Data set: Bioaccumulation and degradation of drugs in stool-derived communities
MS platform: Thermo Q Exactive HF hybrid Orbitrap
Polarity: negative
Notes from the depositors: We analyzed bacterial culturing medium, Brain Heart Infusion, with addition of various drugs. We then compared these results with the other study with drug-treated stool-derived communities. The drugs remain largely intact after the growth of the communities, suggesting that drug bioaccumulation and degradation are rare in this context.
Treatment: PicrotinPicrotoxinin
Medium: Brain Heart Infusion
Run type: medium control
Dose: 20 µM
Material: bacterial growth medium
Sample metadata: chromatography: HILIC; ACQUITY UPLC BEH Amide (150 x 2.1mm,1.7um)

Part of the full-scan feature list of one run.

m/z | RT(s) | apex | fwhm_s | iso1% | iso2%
133.056 | 88 | 2.1e5 | 4 | - | -
339.123 | 88 | 1.9e5 | 4 | - | -
259.094 | 88 | 1.8e5 | 9 | - | -
256.838 | 88 | 1.9e5 | 15 | - | -
232.975 | 88 | 1.7e5 | 17 | - | -
126.066 | 88 | 1.6e5 | 6 | - | -
153.066 | 88 | 1.2e5 | 11 | - | -
248.033 | 89 | 5.5e5 | 4 | 15 | 34
258.062 | 89 | 4.5e5 | 5 | - | -
326.050 | 89 | 4.0e5 | 5 | - | -
310.120 | 89 | 3.7e5 | 8 | - | -
369.131 | 89 | 3.7e5 | 4 | - | -
201.038 | 89 | 1.5e5 | 11 | - | -
198.077 | 89 | 1.5e5 | 15 | - | -
346.115 | 89 | 4.2e5 | 5 | 17 | -
152.035 | 89 | 2.6e5 | 5 | - | -
300.073 | 89 | 2.3e5 | 5 | - | -
245.045 | 89 | 1.9e5 | 8 | - | -
454.184 | 90 | 4.3e5 | 5 | - | -
316.107 | 90 | 4.2e5 | 7 | - | -
248.024 | 90 | 3.8e5 | 7 | - | -
218.026 | 90 | 1.6e5 | 8 | - | -
133.022 | 91 | 7.1e5 | 4 | - | -
196.072 | 91 | 5.5e5 | 7 | - | -
200.056 | 91 | 3.3e5 | 6 | - | -
235.926 | 91 | 2.0e5 | 40 | - | -
179.034 | 91 | 1.8e5 | 13 | - | -
183.041 | 91 | 1.7e5 | 8 | - | -
209.066 | 91 | 1.5e5 | 19 | - | -
137.035 | 91 | 1.2e5 | 12 | - | -
333.083 | 91 | 2.5e5 | 8 | - | -
398.194 | 91 | 1.5e5 | 6 | - | -
232.939 | 92 | 1.6e5 | 10 | - | -
296.042 | 92 | 1.6e5 | 7 | - | -
424.176 | 92 | 6.7e5 | 5 | 21 | -
270.066 | 92 | 4.3e5 | 6 | - | -
189.034 | 93 | 9.5e5 | 5 | 8 | -
214.108 | 93 | 2.6e5 | 11 | - | -
376.181 | 93 | 2.4e5 | 7 | - | -
291.200 | 93 | 2.1e5 | 8 | - | -
155.046 | 93 | 1.7e5 | 5 | - | -
133.023 | 93 | 5.1e5 | 5 | - | -
264.088 | 93 | 1.9e5 | 7 | - | -
500.226 | 93 | 1.7e5 | 6 | - | -
228.034 | 94 | 1.4e6 | 6 | 9 | -
215.104 | 94 | 7.1e5 | 23 | 9 | -
302.092 | 94 | 4.5e5 | 3 | - | -
277.184 | 94 | 2.8e5 | 5 | - | -
159.007 | 94 | 2.2e5 | 18 | - | -
431.161 | 94 | 1.7e5 | 3 | - | -
430.220 | 94 | 1.4e5 | 5 | - | -
172.061 | 94 | 1.1e6 | 8 | 9 | -
321.109 | 94 | 3.6e5 | 5 | - | -
128.071 | 94 | 3.5e5 | 12 | - | -
414.188 | 94 | 3.4e5 | 6 | - | -
184.043 | 94 | 2.8e5 | 6 | - | -
224.104 | 94 | 1.9e5 | 7 | - | -
357.080 | 94 | 1.7e5 | 6 | - | -
187.022 | 95 | 2.3e5 | 6 | - | -
470.161 | 95 | 2.2e5 | 6 | - | -
147.026 | 95 | 2.2e5 | 5 | - | -
460.230 | 95 | 1.6e5 | 4 | - | -
348.076 | 95 | 1.6e5 | 3 | - | -
80.964 | 95 | 1.5e5 | 3 | - | -
233.028 | 95 | 3.9e5 | 4 | - | -
270.110 | 95 | 1.4e5 | 7 | - | -
183.077 | 95 | 1.3e5 | 8 | - | -
160.061 | 96 | 1.0e6 | 6 | - | -
247.063 | 96 | 1.0e6 | 3 | 11 | -
61.987 | 96 | 8.8e5 | 7 | - | -
239.077 | 96 | 8.0e5 | 3 | - | -
129.019 | 96 | 7.0e5 | 8 | - | -
389.168 | 96 | 3.4e5 | 5 | - | -
253.093 | 96 | 3.0e5 | 4 | - | -
246.067 | 96 | 2.6e5 | 3 | - | -
181.017 | 96 | 2.5e5 | 14 | - | -
305.119 | 96 | 2.2e5 | 7 | - | -
261.060 | 96 | 2.0e5 | 3 | - | -
145.031 | 96 | 1.3e5 | 6 | - | -
155.011 | 96 | 1.3e5 | 5 | - | -
277.096 | 96 | 8.8e5 | 9 | 20 | 31
177.022 | 96 | 8.1e5 | 9 | 11 | -
393.134 | 96 | 7.3e5 | 4 | - | -
218.960 | 96 | 7.0e5 | 5 | - | -
188.056 | 96 | 6.5e5 | 12 | - | -
236.056 | 96 | 5.2e5 | 12 | 15 | -
362.149 | 96 | 4.5e5 | 7 | 21 | -
133.020 | 96 | 3.3e5 | 4 | - | -
446.215 | 96 | 3.1e5 | 4 | - | -
191.002 | 96 | 3.1e5 | 7 | - | -
478.186 | 96 | 2.5e5 | 4 | - | -
383.144 | 96 | 2.4e5 | 5 | - | -
189.040 | 96 | 2.2e5 | 5 | - | -
252.948 | 96 | 2.1e5 | 10 | - | -
261.079 | 96 | 2.0e5 | 5 | - | -
347.146 | 96 | 1.6e5 | 5 | - | -
457.231 | 96 | 1.6e5 | 9 | - | -
141.016 | 96 | 1.5e5 | 4 | - | -
292.997 | 96 | 1.5e5 | 4 | - | -
522.177 | 96 | 1.4e5 | 4 | - | -
403.172 | 96 | 1.4e5 | 8 | - | -
207.051 | 96 | 1.3e5 | 4 | - | -
101.024 | 96 | 7.7e5 | 5 | - | -
254.090 | 96 | 7.4e5 | 4 | - | -
372.160 | 96 | 4.3e5 | 5 | - | -
440.166 | 96 | 3.6e5 | 12 | - | -
505.229 | 96 | 3.4e5 | 7 | - | -
209.004 | 96 | 2.9e5 | 18 | - | -
175.061 | 96 | 2.6e5 | 5 | - | -
410.134 | 96 | 2.2e5 | 5 | - | -
327.078 | 96 | 1.8e5 | 6 | - | -
174.023 | 96 | 1.7e5 | 8 | - | -
653.352 | 96 | 1.6e5 | 3 | - | -
402.188 | 96 | 1.6e5 | 4 | - | -
286.061 | 96 | 1.4e5 | 2 | - | -
113.006 | 97 | 3.6e5 | 8 | - | -
222.063 | 97 | 3.4e5 | 5 | - | -
249.043 | 97 | 3.3e5 | 5 | - | -
127.000 | 97 | 3.0e5 | 11 | - | -
165.019 | 97 | 1.8e5 | 17 | - | -
294.120 | 97 | 1.4e5 | 6 | - | -
137.024 | 97 | 1.4e5 | 3 | - | -
301.012 | 97 | 1.4e5 | 17 | - | -
60.280 | 97 | 6.5e5 | 5 | - | -
268.105 | 97 | 4.2e5 | 4 | - | -
107.035 | 97 | 2.6e5 | 5 | - | -
263.104 | 97 | 1.6e5 | 8 | - | -
583.171 | 97 | 1.5e5 | 4 | - | -
134.484 | 97 | 1.4e5 | 5 | - | -
139.006 | 97 | 1.4e5 | 6 | - | -
290.034 | 97 | 1.4e5 | 7 | - | -
325.081 | 98 | 6.5e5 | 8 | - | -
60.279 | 98 | 6.3e5 | 5 | - | -
469.231 | 98 | 5.6e5 | 5 | 41 | -
242.117 | 98 | 5.2e5 | 5 | - | -
376.173 | 98 | 5.2e5 | 3 | - | -
285.055 | 98 | 4.7e5 | 5 | - | -
341.043 | 98 | 4.2e5 | 8 | - | -
170.023 | 98 | 3.7e5 | 4 | - | -
140.035 | 98 | 3.3e5 | 8 | - | -
614.287 | 98 | 2.5e5 | 3 | - | -
243.044 | 98 | 2.4e5 | 5 | - | -
120.811 | 98 | 1.7e5 | 4 | - | -
779.294 | 98 | 1.6e5 | 3 | - | -
527.182 | 98 | 1.6e5 | 5 | - | -
379.118 | 98 | 1.5e5 | 4 | - | -
364.146 | 98 | 1.3e5 | 6 | - | -
419.150 | 98 | 1.3e5 | 5 | - | -
120.814 | 98 | 1.3e5 | 5 | - | -
197.129 | 98 | 1.1e6 | 5 | 14 | -
197.042 | 98 | 3.5e5 | 5 | - | -
374.172 | 98 | 3.3e5 | 5 | - | -
358.162 | 98 | 2.3e5 | 3 | - | -
239.015 | 98 | 1.8e5 | 25 | - | -
313.032 | 98 | 1.4e5 | 12 | - | -
117.038 | 98 | 1.3e5 | 6 | - | -
345.131 | 98 | 1.3e5 | 5 | - | -
450.189 | 98 | 1.3e5 | 3 | - | -
180.052 | 98 | 5.3e5 | 4 | - | -
356.116 | 98 | 5.2e5 | 7 | - | -
313.131 | 98 | 2.1e5 | 5 | - | -
339.096 | 98 | 1.9e5 | 3 | - | -
455.252 | 98 | 1.6e5 | 9 | - | -
224.006 | 98 | 1.6e5 | 6 | - | -
134.053 | 99 | 1.1e6 | 2 | 14 | 10
111.019 | 99 | 9.9e5 | 2 | - | -
220.098 | 99 | 6.1e5 | 3 | - | -
241.184 | 99 | 5.3e5 | 2 | - | -
387.050 | 99 | 4.2e5 | 5 | - | -
616.299 | 99 | 1.7e5 | 4 | - | -
285.019 | 99 | 1.6e5 | 5 | - | -
395.077 | 99 | 1.2e5 | 3 | - | -
241.191 | 99 | 5.9e5 | 1 | - | -
208.061 | 99 | 3.9e5 | 8 | - | -
167.056 | 99 | 3.6e5 | 4 | - | -
237.007 | 99 | 3.1e5 | 4 | - | -
309.107 | 99 | 2.7e5 | 6 | - | -
273.109 | 99 | 2.2e5 | 13 | - | -
349.013 | 99 | 1.6e5 | 19 | - | -
61.987 | 100 | 7.8e5 | 6 | - | -
288.109 | 100 | 1.9e5 | 6 | - | -
299.016 | 100 | 1.7e5 | 15 | - | -
135.011 | 100 | 4.1e5 | 4 | - | -
299.034 | 100 | 3.6e5 | 4 | - | -
471.173 | 100 | 2.9e5 | 3 | - | -
404.131 | 100 | 2.8e5 | 3 | - | -
377.157 | 100 | 2.6e5 | 3 | - | -
141.018 | 100 | 2.5e5 | 3 | - | -
529.124 | 100 | 2.1e5 | 3 | - | -
432.126 | 100 | 1.7e5 | 4 | - | -
121.297 | 100 | 1.6e5 | 3 | - | -
468.075 | 100 | 1.6e5 | 2 | - | -
317.088 | 100 | 1.5e5 | 5 | - | -
475.103 | 100 | 1.3e5 | 3 | - | -
495.118 | 101 | 9.8e5 | 4 | 18 | -
244.059 | 101 | 4.7e5 | 4 | - | -
379.082 | 101 | 4.0e5 | 3 | - | -
311.050 | 101 | 3.5e5 | 3 | - | -
494.123 | 101 | 2.5e5 | 3 | - | -
570.242 | 101 | 2.2e5 | 3 | - | -
389.062 | 101 | 1.9e5 | 4 | - | -
542.226 | 101 | 1.5e5 | 3 | - | -
257.006 | 101 | 1.3e5 | 4 | - | -
543.105 | 101 | 1.2e5 | 3 | - | -
121.299 | 101 | 1.2e5 | 3 | - | -
110.024 | 101 | 8.3e5 | 3 | - | -
200.056 | 101 | 6.4e5 | 5 | - | -
72.266 | 101 | 5.0e5 | 4 | - | -
459.175 | 101 | 3.5e5 | 3 | - | -
388.993 | 101 | 3.3e5 | 3 | - | -
152.035 | 101 | 3.0e5 | 5 | - | -
518.226 | 101 | 3.0e5 | 3 | - | -
487.132 | 101 | 2.2e5 | 2 | - | -
373.089 | 101 | 2.0e5 | 3 | - | -
242.001 | 101 | 1.6e5 | 3 | - | -
259.094 | 101 | 1.3e5 | 3 | - | -
342.987 | 101 | 1.2e6 | 4 | 15 | -
333.094 | 101 | 8.1e5 | 4 | 11 | -
60.766 | 101 | 7.2e5 | 4 | - | -
60.765 | 101 | 6.4e5 | 4 | - | -
72.268 | 101 | 4.7e5 | 4 | - | -
344.074 | 101 | 2.8e5 | 4 | - | -
413.183 | 101 | 2.5e5 | 5 | - | -
360.998 | 101 | 2.2e5 | 3 | - | -
421.093 | 101 | 2.1e5 | 4 | - | -
421.068 | 101 | 2.0e5 | 3 | - | -
361.089 | 101 | 1.9e5 | 4 | - | -
416.132 | 101 | 1.6e5 | 4 | - | -
66.143 | 101 | 1.5e5 | 3 | - | -
166.050 | 101 | 1.3e5 | 6 | - | -
184.958 | 101 | 1.3e5 | 3 | - | -
347.073 | 102 | 1.4e6 | 3 | 11 | -
448.158 | 102 | 7.8e5 | 4 | - | -
339.065 | 102 | 6.2e5 | 4 | - | -
244.082 | 102 | 5.6e5 | 8 | - | -
118.040 | 102 | 5.3e5 | 4 | - | -
452.131 | 102 | 5.0e5 | 4 | - | -
136.028 | 102 | 4.9e5 | 4 | - | -
385.089 | 102 | 4.8e5 | 3 | - | -
405.115 | 102 | 4.4e5 | 4 | - | -
181.036 | 102 | 2.5e5 | 3 | - | -
375.116 | 102 | 1.9e5 | 2 | - | -
391.136 | 102 | 1.8e5 | 3 | - | -
453.082 | 102 | 1.8e5 | 3 | - | -
205.091 | 102 | 1.6e5 | 5 | - | -
291.083 | 102 | 1.6e5 | 2 | - | -
437.241 | 102 | 1.6e5 | 12 | - | -
400.135 | 102 | 1.5e5 | 4 | - | -
517.215 | 102 | 1.4e5 | 4 | - | -
89.263 | 102 | 1.4e5 | 4 | - | -
496.158 | 102 | 1.2e5 | 3 | - | -
379.101 | 102 | 1.1e6 | 3 | - | -
322.105 | 102 | 6.5e5 | 5 | - | -
262.039 | 102 | 6.1e5 | 5 | - | -
260.114 | 102 | 5.2e5 | 5 | - | -
141.018 | 102 | 3.7e5 | 2 | - | -
503.200 | 102 | 3.3e5 | 3 | - | -
381.061 | 102 | 2.7e5 | 4 | - | -
534.294 | 102 | 2.7e5 | 7 | - | -
349.127 | 102 | 2.6e5 | 3 | - | -
234.956 | 102 | 2.5e5 | 3 | - | -
371.071 | 102 | 2.2e5 | 4 | - | -
504.184 | 102 | 2.0e5 | 5 | - | -
270.146 | 102 | 2.0e5 | 6 | - | -
292.083 | 102 | 1.8e5 | 7 | - | -
355.021 | 102 | 1.7e5 | 4 | - | -
131.045 | 102 | 1.3e5 | 3 | - | -
518.145 | 103 | 6.9e5 | 3 | - | -
435.119 | 103 | 5.9e5 | 3 | - | -
92.024 | 103 | 4.5e5 | 3 | - | -
451.067 | 103 | 3.9e5 | 3 | - | -
245.114 | 103 | 3.6e5 | 5 | - | -
489.184 | 103 | 2.8e5 | 4 | - | -
103.003 | 103 | 2.8e5 | 4 | - | -
347.111 | 103 | 2.8e5 | 2 | - | -
273.146 | 103 | 2.7e5 | 8 | - | -
493.125 | 103 | 2.1e5 | 3 | - | -
281.076 | 103 | 1.9e5 | 3 | - | -
296.125 | 103 | 1.6e5 | 4 | - | -
363.029 | 103 | 1.3e5 | 7 | - | -
467.089 | 103 | 1.3e5 | 5 | - | -
198.088 | 103 | 1.1e6 | 5 | 18 | -
263.071 | 103 | 6.5e5 | 5 | - | -
490.195 | 103 | 3.6e5 | 2 | - | -
370.100 | 103 | 2.5e5 | 3 | - | -
465.072 | 103 | 1.6e5 | 3 | - | -
132.029 | 103 | 1.6e5 | 7 | - | -
184.043 | 103 | 1.4e5 | 4 | - | -
508.216 | 104 | 1.5e6 | 5 | 27 | -
567.196 | 104 | 6.3e5 | 3 | 30 | -
201.088 | 104 | 6.2e5 | 6 | - | -
354.106 | 104 | 4.2e5 | 6 | - | -
488.179 | 104 | 3.3e5 | 3 | - | -
471.185 | 104 | 3.3e5 | 3 | - | -
335.111 | 104 | 2.8e5 | 3 | - | -
113.007 | 104 | 2.4e5 | 10 | - | -
305.042 | 104 | 2.3e5 | 5 | - | -
358.198 | 104 | 2.3e5 | 5 | - | -
244.130 | 104 | 2.3e5 | 6 | - | -
299.125 | 104 | 2.1e5 | 4 | - | -
572.258 | 104 | 2.0e5 | 3 | - | -
313.013 | 104 | 1.9e5 | 6 | - | -
500.179 | 104 | 1.8e5 | 2 | - | -
107.035 | 104 | 1.4e5 | 4 | - | -
617.229 | 104 | 1.4e5 | 8 | - | -
279.059 | 104 | 1.3e5 | 4 | - | -
245.077 | 104 | 1.3e5 | 5 | - | -
212.069 | 104 | 1.3e5 | 3 | - | -
188.002 | 104 | 1.1e6 | 5 | - | -
148.043 | 104 | 9.0e5 | 3 | - | -
191.049 | 104 | 8.7e5 | 4 | - | -
476.179 | 104 | 7.3e5 | 3 | - | -
169.098 | 104 | 5.9e5 | 4 | - | -
167.082 | 104 | 4.5e5 | 3 | - | -
542.176 | 104 | 3.5e5 | 3 | - | -
413.168 | 104 | 3.0e5 | 3 | - | -
204.981 | 104 | 2.3e5 | 4 | - | -
173.926 | 104 | 1.8e5 | 6 | - | -
352.048 | 104 | 1.8e5 | 3 | - | -
441.199 | 104 | 1.3e5 | 3 | - | -
281.088 | 104 | 1.2e6 | 6 | - | -
78.025 | 104 | 8.8e5 | 4 | - | -
512.157 | 104 | 7.7e5 | 3 | 26 | -
155.082 | 104 | 6.9e5 | 3 | - | -
329.136 | 104 | 6.3e5 | 6 | 19 | -
298.997 | 104 | 5.8e5 | 4 | - | -
383.132 | 104 | 4.9e5 | 4 | - | -
399.152 | 104 | 4.5e5 | 3 | - | -
411.152 | 104 | 4.1e5 | 3 | - | -
139.051 | 104 | 3.5e5 | 3 | - | -
317.978 | 104 | 3.1e5 | 4 | - | -
453.072 | 104 | 2.4e5 | 3 | - | -
200.069 | 104 | 2.4e5 | 4 | - | -
263.104 | 104 | 2.2e5 | 4 | - | -
349.075 | 104 | 2.2e5 | 4 | - | -
201.033 | 104 | 2.0e5 | 3 | - | -
281.026 | 104 | 1.8e5 | 16 | - | -
116.542 | 104 | 1.7e5 | 3 | - | -
116.544 | 104 | 1.6e5 | 3 | - | -
239.015 | 104 | 1.3e5 | 4 | - | -
61.534 | 104 | 1.2e5 | 2 | - | -
78.023 | 105 | 8.7e5 | 4 | - | -
458.146 | 105 | 6.5e5 | 3 | - | -
136.991 | 105 | 4.6e5 | 6 | - | -
350.051 | 105 | 3.9e5 | 3 | - | -
408.117 | 105 | 3.2e5 | 4 | - | -
267.060 | 105 | 3.1e5 | 4 | - | -
540.176 | 105 | 2.9e5 | 4 | - | -
421.135 | 105 | 2.6e5 | 3 | - | -
313.650 | 105 | 1.9e5 | 4 | - | -
433.134 | 105 | 1.6e5 | 4 | - | -
127.050 | 105 | 1.6e5 | 5 | - | -
407.017 | 105 | 1.4e5 | 4 | - | -
291.008 | 105 | 1.4e5 | 8 | - | -
425.143 | 105 | 1.3e5 | 3 | - | -
220.065 | 105 | 1.3e5 | 6 | - | -
249.055 | 105 | 1.5e6 | 4 | - | -
541.173 | 105 | 1.2e6 | 4 | - | -
321.109 | 105 | 9.0e5 | 3 | 12 | -
148.043 | 105 | 7.2e5 | 3 | - | -
366.015 | 105 | 7.0e5 | 5 | - | -
474.094 | 105 | 3.9e5 | 3 | - | -
412.020 | 105 | 3.2e5 | 5 | 43 | -
247.039 | 105 | 2.4e5 | 3 | - | -
373.123 | 105 | 2.3e5 | 3 | - | -
364.067 | 105 | 2.2e5 | 4 | - | -
475.159 | 105 | 2.1e5 | 4 | - | -
310.552 | 105 | 1.8e5 | 3 | - | -
235.082 | 105 | 1.8e5 | 7 | - | -
595.285 | 105 | 1.5e5 | 4 | - | -
412.089 | 105 | 1.4e5 | 3 | - | -
328.151 | 105 | 1.4e5 | 11 | - | -
519.185 | 105 | 1.3e5 | 3 | - | -
244.094 | 105 | 1.2e5 | 4 | - | -
291.099 | 106 | 8.7e5 | 3 | - | -
411.225 | 106 | 4.9e5 | 6 | 21 | -
526.227 | 106 | 4.2e5 | 3 | - | -
310.997 | 106 | 2.2e5 | 4 | - | -
192.033 | 106 | 1.9e5 | 4 | - | -
211.028 | 106 | 1.9e5 | 4 | - | -
187.018 | 106 | 1.8e5 | 6 | - | -
290.034 | 106 | 1.7e5 | 5 | - | -
190.072 | 106 | 1.7e5 | 3 | - | -
358.145 | 106 | 3.6e5 | 6 | - | -
146.045 | 106 | 2.7e5 | 6 | - | -
314.136 | 106 | 2.0e5 | 10 | - | -
385.173 | 106 | 1.8e5 | 3 | - | -
368.183 | 106 | 1.4e5 | 4 | - | -
282.091 | 106 | 1.3e5 | 5 | - | -
75.008 | 107 | 9.7e5 | 2 | - | -
328.188 | 107 | 8.0e5 | 7 | 21 | -
252.088 | 107 | 1.9e5 | 11 | - | -
202.018 | 107 | 1.8e5 | 3 | - | -
159.046 | 107 | 1.6e5 | 3 | - | -
174.023 | 107 | 1.3e5 | 10 | - | -
290.115 | 107 | 6.7e5 | 3 | 16 | -
94.994 | 107 | 6.1e5 | 16 | - | -
356.121 | 107 | 5.0e5 | 6 | - | -
362.092 | 107 | 4.1e5 | 5 | - | -
428.143 | 107 | 3.0e5 | 3 | - | -
